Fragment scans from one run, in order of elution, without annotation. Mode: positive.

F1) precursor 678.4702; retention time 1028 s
184.0291 [100], 185.0621 [19]

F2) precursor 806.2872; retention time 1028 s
788.3520 [100], 184.0681 [61], 266.2010 [49]
228.1710 [33], 182.1020 [28], 284.2590 [28]
292.1920 [26], 95.1001 [13], 97.0021 [12]
81.0240 [12], 490.1391 [10], 83.0040 [10]
533.7460 [9], 534.1280 [8], 140.1201 [7]
210.0221 [6], 123.1250 [6], 149.0080 [6]
632.1260 [5], 770.1021 [5], 109.0590 [5]
104.0660 [5]

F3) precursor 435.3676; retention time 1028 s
435.3730 [100], 89.0280 [35], 133.1201 [21]
148.8670 [20], 417.3770 [19], 71.0430 [16]
375.2290 [12], 85.0140 [11], 239.1810 [11]
379.2621 [11], 57.0370 [10], 109.1410 [9]
123.0930 [8], 399.3440 [7], 177.1020 [6]
119.1120 [6], 83.0510 [5], 95.0590 [5]
69.0200 [5], 81.0610 [5], 389.4120 [5]
102.0850 [4]

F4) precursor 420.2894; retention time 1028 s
364.2260 [100], 171.1300 [40], 308.1870 [12]
71.0481 [8], 149.0061 [7], 56.9821 [6]
150.0840 [4], 85.0331 [4]

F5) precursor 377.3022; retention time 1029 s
377.3061 [100], 321.1880 [41], 335.1590 [18]
265.1570 [4], 359.2621 [3], 85.0431 [3]
123.1200 [3], 109.0910 [3], 57.0370 [2]
148.9790 [2], 95.1210 [2], 133.1280 [2]
68.9550 [2], 89.0700 [2], 71.0550 [2]
317.1990 [1], 80.9480 [1], 111.0640 [1]
135.1490 [1], 177.1690 [1]

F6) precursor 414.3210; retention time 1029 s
308.3200 [100], 282.3101 [91], 150.0380 [7]
74.0021 [6], 102.0881 [5], 271.1181 [4]

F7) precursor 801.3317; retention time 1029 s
310.3110 [100], 267.2840 [69], 184.0210 [40]
201.0500 [32], 123.1340 [28], 328.3620 [27]
305.1960 [23], 279.1410 [21], 183.0800 [19]
783.4191 [19], 284.2951 [18], 323.2140 [18]
428.7541 [16], 280.7391 [15], 557.1010 [14]
165.1691 [14], 765.5930 [13], 131.0341 [12]
278.1530 [12], 671.4261 [12], 618.4460 [12]
185.1441 [11]

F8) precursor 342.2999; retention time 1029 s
86.1011 [100], 56.8961 [51], 71.0311 [29]
324.3500 [17], 85.0790 [17], 95.0310 [16]
99.0450 [15], 72.9520 [13], 91.0210 [12]
104.0560 [12], 83.0790 [11], 81.0931 [10]
286.1910 [10], 97.0211 [9], 72.0520 [9]
100.0840 [9], 69.0590 [8], 109.0931 [7]
57.9930 [7], 123.1220 [7], 96.0611 [6]
73.9881 [6]

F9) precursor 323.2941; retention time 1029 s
109.0780 [100], 95.0190 [98], 305.2310 [98]
123.0130 [96], 56.9821 [95], 82.9381 [92]
267.0951 [92], 97.0310 [76], 81.0620 [72]
85.0290 [62], 120.9781 [55], 111.0620 [49]
137.0980 [48], 211.0760 [47], 133.0630 [45]
71.0730 [43], 151.0621 [42], 161.1041 [39]
107.0851 [39], 119.1230 [36], 54.9540 [36]
202.0671 [32]

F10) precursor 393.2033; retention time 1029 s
338.2170 [100], 194.9530 [84], 359.1071 [65]
85.0990 [60], 133.1211 [57], 56.9550 [41]
123.1541 [34], 334.1121 [30], 135.1231 [28]
107.0871 [25], 70.9420 [25], 81.0000 [22]
150.9730 [22], 337.2000 [21], 225.2761 [20]
177.0661 [18], 376.3890 [18], 149.0700 [17]
195.9570 [16], 184.1621 [16], 376.7520 [14]
111.0801 [14]

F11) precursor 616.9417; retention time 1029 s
426.8570 [100], 468.7950 [77], 356.7180 [64]
510.9141 [51], 216.0780 [49], 552.9540 [41]
285.1850 [38], 123.1060 [37], 202.0820 [29]
441.8660 [26], 525.8881 [24], 545.2241 [19]
485.2630 [18], 534.4080 [15], 379.3051 [15]
84.0431 [14], 483.8720 [13], 217.0910 [13]
400.1190 [12], 400.8921 [12], 391.9450 [12]
545.6720 [11]

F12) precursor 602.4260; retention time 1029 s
213.1540 [100], 343.2250 [86], 439.4150 [85]
455.3240 [66], 411.2730 [64], 299.2120 [26]
567.4841 [25], 157.0290 [19], 83.0570 [17]
454.8300 [15], 123.0941 [15], 325.3320 [15]
185.0241 [14], 109.0500 [14], 104.0911 [13]
111.1230 [12], 184.0440 [11], 427.3430 [10]
542.2350 [10], 129.1430 [10], 360.2941 [10]
285.3420 [10]

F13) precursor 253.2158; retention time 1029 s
197.0930 [100], 56.9571 [75], 95.0851 [71]
98.9550 [59], 80.9230 [58], 141.0970 [55]
71.0160 [53], 68.9451 [47], 123.1210 [39]
97.0610 [37], 154.9360 [31], 109.1430 [30]
168.9520 [30], 211.0851 [29], 85.0970 [28]
229.0040 [27], 178.9901 [27], 83.0201 [26]
67.0671 [26], 137.1270 [22], 235.2680 [21]
147.0090 [19]

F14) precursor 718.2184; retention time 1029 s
240.1900 [100], 95.0530 [23], 83.0250 [15]
179.1310 [15], 123.0841 [12], 97.1050 [12]
184.0611 [7], 197.1890 [6], 222.1841 [4]
718.2230 [3], 137.0780 [3]

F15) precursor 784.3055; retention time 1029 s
310.2780 [100], 184.0621 [58], 267.2451 [31]
306.2470 [25], 95.0670 [13], 155.1540 [8]
97.1020 [7], 109.0481 [7], 249.2660 [4]
183.1550 [4], 86.0331 [4], 111.0221 [4]
197.2050 [4], 82.9540 [4], 185.0970 [4]
104.0800 [3], 85.0910 [3], 288.1511 [3]
292.2650 [3]

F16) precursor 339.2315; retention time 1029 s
283.1620 [100], 69.0180 [11], 56.9190 [11]
83.0950 [9], 95.0800 [9], 97.0930 [9]
121.0710 [8], 175.1841 [7], 109.0720 [6]
81.0210 [6], 71.0160 [6], 147.1040 [5]
55.0031 [5], 123.0920 [5], 321.2640 [5]
137.0540 [3], 85.0721 [3], 111.0830 [3]
149.0180 [3]

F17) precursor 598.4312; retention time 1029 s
342.4110 [100], 341.4001 [86], 340.3510 [70]
123.1570 [24], 284.2161 [16], 133.1190 [13]
184.2010 [12], 89.1061 [12], 102.0841 [10]
81.0680 [7], 285.3000 [7], 283.1581 [6]
367.3580 [5], 125.0780 [5], 301.2161 [4]
181.0960 [4], 425.1900 [4], 415.1620 [4]
459.3091 [4], 185.0911 [3], 85.0160 [3]
99.0060 [3]

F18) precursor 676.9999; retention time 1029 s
552.9620 [100], 510.9350 [95], 384.7170 [78]
469.0601 [57], 526.0040 [32], 483.8970 [26]
184.0480 [25], 426.9950 [24], 426.6510 [22]
400.1520 [16], 441.7170 [16], 356.9690 [16]
400.7200 [15], 401.2031 [12], 442.0270 [10]
371.7131 [10], 424.8040 [8], 284.7430 [8]
86.0090 [8], 576.6890 [8], 525.5381 [7]
441.0021 [7]

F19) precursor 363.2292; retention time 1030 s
148.9641 [100], 250.9550 [61], 307.1280 [46]
57.0460 [44], 202.1281 [33], 123.0980 [32]
143.0450 [18], 81.1070 [16], 184.0600 [13]
94.9450 [11], 102.0561 [11], 109.0630 [9]
345.3340 [9], 285.0191 [8], 193.1770 [8]
84.0020 [8], 284.1540 [8], 121.0890 [8]
145.0030 [7], 83.0530 [6], 71.0550 [6]
85.0780 [6]

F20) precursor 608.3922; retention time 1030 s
184.0970 [100], 185.0141 [23], 104.0891 [17]
86.0551 [6], 563.3450 [4]

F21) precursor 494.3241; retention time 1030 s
184.0300 [100], 104.1190 [63], 476.3420 [22]
86.0460 [10], 195.0381 [5], 240.1150 [5]
86.8930 [4], 458.4250 [4], 181.1341 [4]
123.1480 [4], 125.0160 [4], 201.9751 [3]
59.9820 [3], 285.2270 [3]

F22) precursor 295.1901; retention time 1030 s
225.0211 [100], 91.0591 [26], 226.9660 [19]
72.9000 [15], 56.9240 [11], 95.0660 [5]
81.0730 [5], 221.1801 [5], 83.0640 [4]
109.1151 [4], 249.1680 [3], 239.1221 [3]
133.1450 [3], 70.9600 [3], 85.0471 [3]

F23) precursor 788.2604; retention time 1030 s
280.2540 [100], 184.0771 [98], 182.1190 [44]
306.1161 [27], 266.1740 [24], 95.0231 [16]
140.0651 [14], 109.0891 [13], 126.1670 [13]
97.0580 [12], 154.0651 [12], 83.0810 [12]
112.0420 [8], 292.0760 [8], 770.4921 [7]
263.2241 [6], 228.0691 [6], 185.0271 [6]
489.6580 [6], 309.1841 [6], 165.1900 [6]
121.0300 [5]

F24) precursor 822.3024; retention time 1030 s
184.0421 [100], 85.0630 [18], 282.3200 [17]
308.1540 [16], 224.2500 [15], 751.6080 [14]
109.0560 [14], 487.2760 [14], 433.2801 [14]
79.0380 [13], 81.1130 [13], 490.1490 [12]
149.1041 [12], 309.1820 [12], 524.2760 [11]
702.1591 [10], 83.9450 [10], 636.1150 [10]
583.5480 [10], 280.1150 [10], 150.8760 [9]
104.1311 [9]

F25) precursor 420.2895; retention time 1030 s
365.1760 [100], 171.1151 [23], 403.3080 [22]
364.2490 [15], 71.1041 [14], 94.9950 [11]
309.1010 [10], 149.0540 [10], 168.9360 [10]
151.0600 [9], 385.3740 [9], 111.0740 [8]
81.0710 [8], 123.0050 [7], 133.0261 [7]
121.1200 [5], 69.0230 [5], 84.9810 [5]
89.0600 [5], 135.0541 [5], 165.1351 [5]
154.9520 [4]

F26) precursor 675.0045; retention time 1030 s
550.9700 [100], 508.9001 [56], 382.8540 [46]
573.9550 [38], 424.7010 [34], 467.4190 [34]
466.6541 [33], 397.7861 [32], 657.5320 [30]
425.0220 [30], 183.9371 [27], 616.0190 [23]
524.1750 [22], 86.0660 [21], 523.7141 [17]
398.6701 [17], 104.0170 [16], 436.9390 [15]
113.9861 [15], 583.0690 [13], 440.0040 [13]
509.5930 [12]

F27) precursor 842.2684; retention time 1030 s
104.0940 [100], 184.0161 [72], 487.2420 [58]
488.3631 [18], 546.2791 [13], 546.6290 [9]
123.0470 [9], 86.0850 [8], 248.1930 [7]
146.9120 [7], 341.9960 [7], 526.3140 [7]
583.8970 [5], 547.1960 [5], 582.3710 [5]
436.1780 [5], 270.1060 [5], 384.2891 [4]
542.7110 [4], 784.5071 [4], 708.8860 [4]
581.3561 [4]

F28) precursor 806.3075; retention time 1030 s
184.1281 [100], 228.1330 [82], 126.0710 [30]
104.1020 [23], 112.1200 [21], 210.1720 [14]
806.3040 [12], 98.0970 [10], 140.0021 [10]
165.1460 [10], 81.0751 [8], 490.0410 [8]
95.0130 [8], 96.9781 [7], 83.0060 [7]
788.3021 [5], 534.0680 [5], 192.1071 [4]
195.0650 [4], 100.0280 [4], 266.0481 [4]
109.0470 [4]

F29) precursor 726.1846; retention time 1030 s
184.0520 [100], 726.1810 [64], 543.4930 [44]
667.4190 [19], 215.9830 [19], 123.0410 [18]
104.0850 [15], 477.5850 [9], 239.2110 [8]
166.0691 [7], 376.2361 [7], 486.2530 [7]
618.8650 [6], 619.6760 [6], 433.2700 [6]
506.0830 [6], 86.0480 [6], 444.1050 [6]
521.3520 [6], 225.2110 [6], 201.8670 [5]
103.0890 [5]

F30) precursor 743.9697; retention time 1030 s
538.9730 [100], 620.8071 [79], 511.7411 [74]
496.8741 [61], 412.6940 [48], 454.8830 [44]
621.1730 [30], 578.9340 [30], 427.6760 [24]
469.9780 [22], 510.8420 [22], 525.8550 [20]
104.0140 [18], 428.1570 [17], 701.8980 [15]
700.0060 [13], 384.4670 [13], 214.9541 [10]
551.2540 [10], 144.9290 [10], 496.1460 [9]
266.1580 [9]

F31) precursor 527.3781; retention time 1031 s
184.1221 [100], 186.0750 [71], 185.1131 [62]
509.4661 [43], 106.1421 [21], 187.0090 [17]
344.3401 [4], 507.4170 [3], 107.1141 [3]

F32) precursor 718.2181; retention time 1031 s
241.1371 [100], 240.1400 [62], 184.0511 [55]
95.0710 [41], 97.0210 [27], 109.1350 [25]
81.0310 [24], 83.0810 [22], 184.9710 [15]
84.0571 [14], 123.0411 [14], 102.0801 [13]
180.1540 [12], 110.0860 [10], 95.9380 [9]
197.0901 [8], 123.9991 [8], 429.7940 [7]
86.0511 [6], 69.0131 [5], 486.0520 [5]
402.6591 [4]

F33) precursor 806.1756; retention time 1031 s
182.1951 [100], 184.0771 [91], 104.0181 [66]
228.1181 [64], 126.1030 [34], 112.0790 [17]
105.0820 [16], 210.1160 [12], 98.0550 [10]
185.0171 [9], 154.0810 [9], 165.0061 [8]
94.9870 [8], 192.0641 [7], 770.3920 [6]
266.0200 [6], 100.0320 [5], 489.6880 [5]
80.9750 [5], 533.8231 [5], 149.0670 [5]
534.2051 [4]

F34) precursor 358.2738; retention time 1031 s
98.9830 [100], 177.0910 [27], 269.1520 [15]
121.0920 [9], 54.9600 [6], 225.0950 [5]

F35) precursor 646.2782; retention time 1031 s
184.0070 [100], 226.0540 [61], 306.0420 [41]
506.4100 [40], 485.2070 [21], 86.0790 [18]
289.0040 [16], 587.3571 [9], 102.0410 [8]
506.7940 [7], 345.9870 [7], 213.1041 [6]
528.3680 [6], 341.3031 [5], 285.1151 [5]
369.0431 [4], 206.1281 [4], 507.3210 [4]
463.1880 [4], 469.1350 [4], 166.8231 [4]
246.7450 [4]

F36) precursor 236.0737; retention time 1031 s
219.1130 [100], 140.9070 [52], 180.0870 [48]
95.0180 [47], 57.0000 [42], 179.0630 [18]
58.0520 [13], 105.0110 [10], 58.9890 [8]
102.0640 [7], 219.9221 [7], 133.0220 [6]
103.9800 [4], 134.9231 [4], 159.0920 [4]
95.9351 [4], 130.9511 [3], 221.2051 [3]
161.9401 [3], 170.9991 [3], 124.1230 [3]

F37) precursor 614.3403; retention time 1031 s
487.3910 [100], 546.3251 [52], 89.0160 [12]
473.3621 [12], 133.1390 [11], 86.0920 [6]
465.2631 [6], 147.0220 [5], 415.3130 [4]
546.8040 [3]

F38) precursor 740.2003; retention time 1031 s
184.1351 [100], 309.3770 [87], 182.0671 [39]
123.1490 [28], 102.0740 [21], 507.7330 [19]
194.8660 [18], 202.0720 [18], 186.1700 [17]
679.2181 [16], 480.1350 [15], 557.3151 [15]
336.0381 [15], 476.3320 [14], 640.0060 [14]
543.4191 [13], 232.9970 [13], 601.2560 [13]
557.6411 [13], 225.2261 [13], 385.1671 [13]
575.0780 [13]

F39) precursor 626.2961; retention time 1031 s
524.2651 [100], 580.3450 [94], 282.0120 [85]
283.2850 [32], 314.0201 [30], 239.0510 [28]
225.0401 [21], 221.0060 [19], 271.9840 [19]
299.1480 [15], 296.0930 [14], 295.1341 [13]
506.3021 [13], 415.3051 [12], 240.9960 [12]
151.0300 [12], 86.0611 [12], 521.3051 [12]
297.1530 [12], 227.0600 [12], 324.0020 [11]
226.0950 [11]

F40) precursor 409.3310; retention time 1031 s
95.0991 [100], 195.0820 [78], 293.2980 [77]
83.0771 [75], 97.0601 [73], 81.0780 [68]
68.9560 [68], 88.9920 [65], 196.0440 [60]
109.1030 [59], 133.1270 [42], 57.0131 [41]
67.0001 [35], 123.1340 [35], 111.0660 [34]
135.0410 [32], 121.0950 [30], 85.1220 [26]
149.0570 [22], 107.0220 [20], 353.2160 [18]
275.3310 [18]

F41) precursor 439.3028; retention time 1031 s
383.1021 [100], 299.1810 [79], 133.0231 [45]
123.0600 [45], 327.1280 [39], 125.0520 [38]
56.9961 [38], 71.0310 [36], 421.3560 [35]
365.2081 [29], 403.4930 [27], 81.0740 [26]
97.1101 [26], 121.1141 [26], 422.3621 [23]
66.9510 [23], 240.1450 [22], 184.0740 [21]
249.0351 [20], 385.3510 [19], 141.0700 [18]
68.9960 [17]

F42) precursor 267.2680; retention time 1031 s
57.0131 [100], 69.0810 [54], 123.0680 [50]
109.1210 [47], 85.0380 [44], 71.0540 [44]
98.9650 [42], 81.0981 [38], 82.9880 [31]
211.0771 [22], 66.9420 [20], 55.0401 [20]
197.0360 [19], 231.0261 [19], 249.1530 [19]
207.0501 [17], 149.0340 [16], 147.0601 [15]
133.0160 [15], 121.0880 [14], 225.2700 [14]
111.0951 [14]

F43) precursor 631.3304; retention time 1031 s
487.3050 [100], 546.3541 [62], 104.0750 [60]
285.2010 [17], 494.3080 [15], 528.3271 [14]
184.0780 [12], 146.9490 [12], 86.0371 [10]
286.0261 [10], 585.2491 [10], 545.1290 [9]
287.1171 [9], 529.3531 [9], 203.0080 [8]
493.3591 [8], 381.3240 [7], 175.1051 [7]
113.1391 [7], 548.6740 [6], 324.2620 [6]
455.5331 [6]

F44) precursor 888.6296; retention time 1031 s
183.9330 [100], 87.0620 [22], 184.9640 [20]
662.3920 [20], 631.5721 [17], 815.1980 [16]
82.9970 [14], 365.2130 [14], 111.9591 [14]
519.0580 [13], 553.4310 [13], 482.1990 [12]
810.8680 [12], 249.1671 [12], 342.2970 [11]
785.6890 [11], 104.0130 [11], 780.3980 [10]
465.4020 [10], 490.1120 [8], 137.0750 [7]
280.2980 [7]

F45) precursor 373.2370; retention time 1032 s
288.2931 [100], 356.2220 [83], 287.9430 [71]
287.2700 [56], 213.2391 [15], 318.0760 [12]
143.0800 [11], 72.9100 [11], 90.9900 [10]
243.2991 [10], 285.9321 [8], 356.9430 [7]
184.1230 [7], 233.1190 [7], 300.0440 [6]
88.0781 [6], 137.0551 [6], 314.0710 [6]
202.1390 [6], 357.9401 [6], 271.0001 [6]
167.2020 [5]

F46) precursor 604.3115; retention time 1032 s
487.3910 [100], 441.3670 [98], 546.3580 [82]
320.0310 [55], 265.9471 [38], 184.1001 [34]
313.3370 [20], 184.9661 [19], 533.4001 [15]
102.0650 [14], 376.2291 [13], 469.4890 [10]
203.0661 [10], 261.0100 [9], 384.2920 [9]
321.9000 [8], 562.0031 [8], 545.4400 [8]
305.0260 [8], 477.8881 [8], 455.4690 [8]
522.9170 [8]

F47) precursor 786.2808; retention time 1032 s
184.0441 [100], 309.2040 [25], 291.2691 [11]
185.0581 [9], 96.0890 [8], 82.9690 [7]
308.1540 [6], 168.0841 [5], 265.0990 [5]
124.0951 [4], 109.9731 [4], 266.0700 [4]
81.0730 [4], 101.9501 [4], 96.9800 [4]
225.2871 [4], 645.3630 [3], 290.1790 [3]
215.0090 [3], 154.0671 [3], 427.0800 [3]
210.1231 [3]

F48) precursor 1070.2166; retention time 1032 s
487.3070 [100], 104.1441 [85], 546.4390 [49]
488.3240 [42], 547.3940 [18], 146.8530 [7]
341.2761 [7]

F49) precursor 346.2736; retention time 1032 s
56.9050 [100], 81.0160 [66], 123.1670 [65]
85.0171 [54], 165.1780 [52], 70.9970 [51]
151.0930 [47], 109.0730 [46], 107.1200 [41]
133.0321 [41], 90.9280 [40], 89.1030 [37]
97.0260 [36], 121.0710 [36], 83.0451 [35]
247.0761 [34], 145.0670 [34], 184.1331 [34]
118.9440 [33], 287.2770 [33], 311.2241 [32]
103.1380 [32]

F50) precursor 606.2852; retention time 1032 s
321.9850 [100], 268.0270 [65], 104.0701 [44]
262.9510 [28], 284.0330 [21], 86.0841 [21]
535.2531 [17], 102.1070 [12], 553.1561 [11]
294.0100 [9], 184.1030 [6], 588.3990 [5]
516.3660 [5], 324.1180 [5], 452.2810 [4]
494.2220 [4], 208.8600 [4], 270.0240 [4]
238.0500 [4]

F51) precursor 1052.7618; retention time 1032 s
184.0300 [100], 104.1131 [89], 529.4380 [53]
524.4111 [48], 511.4620 [15], 506.3480 [12]
526.3920 [12], 527.4290 [10], 185.0520 [7]
186.0700 [6], 525.3680 [5], 528.4120 [4]
105.0841 [4]

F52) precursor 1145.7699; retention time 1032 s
184.1301 [100], 104.1311 [26], 524.3980 [25]
622.4050 [21], 506.4700 [6], 86.0641 [5]

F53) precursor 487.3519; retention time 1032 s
341.3330 [100], 146.9361 [88], 346.3690 [24]
443.3160 [17], 409.3690 [12], 56.9301 [4]
176.9951 [4], 95.1151 [3], 70.9850 [3]
363.3760 [3]

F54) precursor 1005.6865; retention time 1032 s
104.1281 [100], 524.3311 [65], 183.9720 [62]
482.3050 [47], 902.5361 [15], 506.2691 [13]
105.0020 [10], 507.1670 [8], 137.0891 [8]
693.1950 [7], 526.2911 [7], 635.8890 [6]
308.1290 [6], 487.2060 [5], 175.8970 [5]
151.9440 [5], 398.2330 [5], 727.9540 [5]
81.0190 [4], 633.2600 [4], 907.4750 [4]
125.0060 [3]

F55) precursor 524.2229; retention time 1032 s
341.3800 [100], 106.0540 [88], 258.1890 [60]
182.9250 [23], 86.8850 [18], 447.3750 [11]
126.0220 [11], 240.1561 [5], 311.3360 [4]
199.1040 [3]

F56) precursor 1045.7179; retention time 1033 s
184.0591 [100], 104.0530 [58], 524.3331 [49]
522.4310 [44], 506.3290 [14], 86.0710 [10]
504.3460 [10], 525.2330 [5], 526.1710 [3]

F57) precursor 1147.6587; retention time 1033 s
183.9931 [100], 524.4041 [73], 104.0461 [60]
506.3900 [19], 86.0450 [6], 185.0520 [6]
525.2950 [5]

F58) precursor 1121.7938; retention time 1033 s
104.0530 [100], 524.3521 [70], 184.0341 [63]
546.4911 [22], 471.1690 [21], 527.3610 [21]
506.4390 [18], 547.1980 [18], 202.2000 [14]
355.1651 [13], 311.0650 [13], 544.2620 [13]
284.9571 [11], 253.0000 [11], 583.1900 [11]
711.4410 [10], 631.3240 [9], 524.7250 [9]
284.0930 [9], 673.3171 [9], 315.8231 [9]
928.1980 [8]

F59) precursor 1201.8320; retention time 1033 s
183.9700 [100], 678.5660 [21], 524.3651 [17]
487.1171 [6], 546.2631 [5], 496.3750 [5]
86.0660 [4], 124.8700 [4], 401.0310 [4]
963.2660 [3], 343.1620 [3]

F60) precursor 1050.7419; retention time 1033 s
184.0630 [100], 104.1011 [89], 526.3740 [62]
525.3980 [60], 527.4320 [29], 185.0910 [28]
524.4400 [27], 105.0960 [22], 186.0681 [16]
508.4310 [14], 507.4380 [14], 86.1090 [7]
506.4560 [7], 509.4110 [7], 106.1050 [5]

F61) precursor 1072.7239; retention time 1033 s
104.1340 [100], 488.3540 [81], 489.3370 [66]
487.2910 [46], 547.3760 [37], 548.4370 [34]
490.3240 [28], 105.1111 [24], 549.4050 [18]
546.4270 [12], 86.0450 [10], 146.9270 [7]
342.3650 [6], 341.2401 [3]

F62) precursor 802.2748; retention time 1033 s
280.2331 [100], 324.2531 [47], 306.1750 [33]
281.2401 [27], 184.0970 [8], 95.0941 [7]
109.0520 [6], 81.0530 [5], 84.9400 [5]
200.0660 [5], 323.8750 [5], 154.1631 [4]
186.0480 [3], 288.0150 [3], 238.1691 [3]
163.0091 [3], 168.0610 [3], 121.0581 [3]

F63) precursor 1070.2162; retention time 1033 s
104.1070 [100], 488.3170 [86], 487.2640 [84]
546.3710 [33], 547.4241 [31], 105.0860 [17]
489.2780 [16], 548.5400 [10], 86.0760 [7]
146.9530 [7], 487.7410 [6], 342.1841 [4]
341.3040 [4], 547.9080 [4], 547.0391 [4]
545.9651 [3]

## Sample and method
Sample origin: Homo sapiens
Instrument: Orbitrap Eclipse
Method: MS/MS in quadrupole linear ion trap
Material: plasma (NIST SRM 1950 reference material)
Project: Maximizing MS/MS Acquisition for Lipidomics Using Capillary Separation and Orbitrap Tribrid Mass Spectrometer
